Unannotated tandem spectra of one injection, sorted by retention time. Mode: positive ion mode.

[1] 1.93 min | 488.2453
s (over 30%):
147.0736 217.1328 244.1296 245.1260 341.1813
m (10 to 30%):
120.0804 140.1393 174.0995 211.1436 215.1399 229.1513 296.0615 329.2721 342.1805

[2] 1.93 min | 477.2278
s (over 30%):
151.0592 214.0530 229.1544
m (10 to 30%):
150.0525 157.0984 168.0638 217.1184 230.1546
w (up to 10%):
169.0923 197.1209 210.1233 249.0904 312.1849 378.1285

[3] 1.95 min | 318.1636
s (over 30%):
227.1180 244.1655 300.1706
m (10 to 30%):
84.0802 120.0806 125.0704 130.0653 147.1116 153.1014 181.0974 217.1310 226.1577 255.1119 301.1717

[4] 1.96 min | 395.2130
s (over 30%):
110.0697 155.0952 217.1181 249.0978 266.1255
m (10 to 30%):
86.0960 199.1099 211.1436 213.1235 238.1263 248.1091 314.1757 339.2135 363.1779

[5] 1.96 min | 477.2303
s (over 30%):
157.0974 229.1540 249.0919
m (10 to 30%):
150.0501 151.0618 167.0842 168.0715 214.0549 221.1115 228.1252 233.1297 260.1373 378.1346
w (up to 10%):
247.0743

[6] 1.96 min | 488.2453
s (over 30%):
217.1347 244.1300 245.1319 341.1753
m (10 to 30%):
120.0818 129.1001 160.0655 215.1415 218.1316 324.1654 384.1643
w (up to 10%):
70.0611 203.0717 342.1823

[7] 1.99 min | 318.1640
s (over 30%):
227.1203 300.1702
m (10 to 30%):
70.0620 125.0706 147.1138 153.0986 181.0948 228.1215 244.1690 255.1149
w (up to 10%):
120.0794 121.0881 130.0672 301.1697

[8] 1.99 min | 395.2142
s (over 30%):
110.0712 155.0927 217.1187 249.0990 266.1253
m (10 to 30%):
70.0633 218.1208 328.1437 345.1646 363.1783
w (up to 10%):
199.1089 203.0992 221.1099 238.1229

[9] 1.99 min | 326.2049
s (over 30%):
213.1234
m (10 to 30%):
70.0630 86.0942 116.0685 172.0394 183.1501 185.1631 214.1286 229.1531
w (up to 10%):
72.0762 146.0288 181.0928 190.0330 215.1482

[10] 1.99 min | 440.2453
s (over 30%):
167.0788 183.1506 196.0639 212.1028 327.1732
m (10 to 30%):
86.0931 184.1117 211.1411 213.0948 227.1083 229.1545 230.1146 286.1613 310.1389

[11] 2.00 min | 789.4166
s (over 30%):
266.1236 314.1690 476.2589 524.3025
m (10 to 30%):
110.0722 155.0909 217.1199 249.1020 267.1299 315.1718 339.2109 477.2673 525.3177 789.4233

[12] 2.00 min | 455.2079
s (over 30%):
215.1390
m (10 to 30%):
169.1337 245.1120
w (up to 10%):
70.0637 84.0450 86.0950 152.0741 167.0826 181.1035 195.0702 209.0977 213.0837 216.1414 292.1311

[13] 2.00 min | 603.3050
s (over 30%):
244.1302
m (10 to 30%):
147.0734 169.1342 197.1307 245.1292 261.1247
w (up to 10%):
215.1390 227.1068 231.1023 233.1321 315.1797 407.1832 504.2443 603.3127

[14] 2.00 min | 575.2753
s (over 30%):
120.0806 217.1305 226.1220 245.1238 331.1600 428.2129 429.2105
m (10 to 30%):
70.0625 187.1033 198.1240 215.1362 230.1113 314.1339 323.1689

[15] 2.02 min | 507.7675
s (over 30%):
217.1175 314.1685
m (10 to 30%):
110.0688 155.0927 181.0966 218.1199 235.1187 237.1146 266.1242 345.1697 346.1518 363.1792 473.2267 474.2115

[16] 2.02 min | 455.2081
s (over 30%):
215.1394
m (10 to 30%):
152.0714 169.1368 213.0899 216.1429 232.0703
w (up to 10%):
70.0719 84.0398 167.0879 181.1048 195.0767 211.1404 225.1257 229.1075

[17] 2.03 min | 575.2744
s (over 30%):
120.0800 215.1409 217.1315 230.1112 331.1602 428.2106
m (10 to 30%):
216.1381 226.1152 231.1159 234.1057 244.1327 245.1289 323.1707 442.2571

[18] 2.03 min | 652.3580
s (over 30%):
217.1176 314.1713
m (10 to 30%):
208.1064 315.1774 322.1776 339.2028 634.3581
w (up to 10%):
181.1029 209.0981 226.1206 276.1712 321.1944 436.2532 635.3635

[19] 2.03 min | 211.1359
s (over 30%):
168.0689 183.0912 196.0615 197.0689
m (10 to 30%):
169.0736 179.0615
w (up to 10%):
84.9597 138.1245 154.0745 170.0939 180.8698 181.0803 183.1760 184.0901

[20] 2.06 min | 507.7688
s (over 30%):
217.1178 266.1248 314.1715 474.2097
m (10 to 30%):
110.0695 155.0920 191.0798 237.1150 315.1738 328.1761 345.1654 346.1495 363.1792 473.2299

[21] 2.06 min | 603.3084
s (over 30%):
244.1304
m (10 to 30%):
197.1279 245.1317
w (up to 10%):
70.0616 136.0742 147.0751 169.1331 227.1032 233.1282 261.1245 360.1925 407.1932 504.2415 603.3101

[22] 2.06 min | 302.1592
s (over 30%):
136.0735 147.0747 169.1333 197.1246 227.1068 233.1257 244.1272
m (10 to 30%):
70.0627 84.0428 119.0485 130.0488 137.0774 198.1276 234.1321

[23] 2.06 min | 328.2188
s (over 30%):
70.0651 208.1071 213.1244 215.1382 229.1533
m (10 to 30%):
84.0444 169.1336 180.1160 181.0970 183.1500 191.0295 276.1655
w (up to 10%):
147.8718 185.1725

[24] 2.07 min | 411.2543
s (over 30%):
213.1240
m (10 to 30%):
171.1457 215.1423
w (up to 10%):
72.0815 116.0675 153.1027 186.0844 214.1348 229.1371 242.0900 248.0872 275.1413 324.1221 393.6797

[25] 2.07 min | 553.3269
s (over 30%):
244.1293
m (10 to 30%):
147.0770 183.1494 211.1419 245.1266
w (up to 10%):
70.0651 197.1298 212.1051 227.1024 229.1548 292.1990 310.2113 327.1600 440.2518

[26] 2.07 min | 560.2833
s (over 30%):
203.1017 217.1185 231.0972
m (10 to 30%):
218.1235
w (up to 10%):
86.0947 140.0719 158.0797 168.0631 169.0928 204.1065 211.1418 232.0993 245.1120 330.2046

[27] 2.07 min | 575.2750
s (over 30%):
217.1308 331.1599 428.2135
m (10 to 30%):
120.0767 215.1357 226.1158 234.1182 244.1324 245.1270 312.1562 314.1592 363.3040 429.2235 575.2823

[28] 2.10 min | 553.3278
s (over 30%):
244.1304
m (10 to 30%):
147.0760 211.1456 212.1033 327.1647
w (up to 10%):
167.0822 183.1463 196.0609 201.1270 213.0913 227.0994 245.1311 310.2102 343.1954

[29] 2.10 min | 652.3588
s (over 30%):
314.1718
m (10 to 30%):
208.1080 217.1188 315.1758 322.1794 339.1989 634.3582
w (up to 10%):
211.1410 226.1158 276.1649 296.1590 321.1965 419.2203 427.2481

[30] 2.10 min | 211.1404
s (over 30%):
168.0681 196.0654 197.0692
m (10 to 30%):
98.0608 179.0640 180.0648 183.0931 183.1463 198.0761
w (up to 10%):
138.1292 151.0825 154.0694 155.1459 206.0620

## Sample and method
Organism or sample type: Pseudomonas aeruginosa
Instrument: microTOF LC
Sample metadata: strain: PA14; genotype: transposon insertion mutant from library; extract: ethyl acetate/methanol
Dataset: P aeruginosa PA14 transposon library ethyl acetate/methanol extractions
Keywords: proteomics
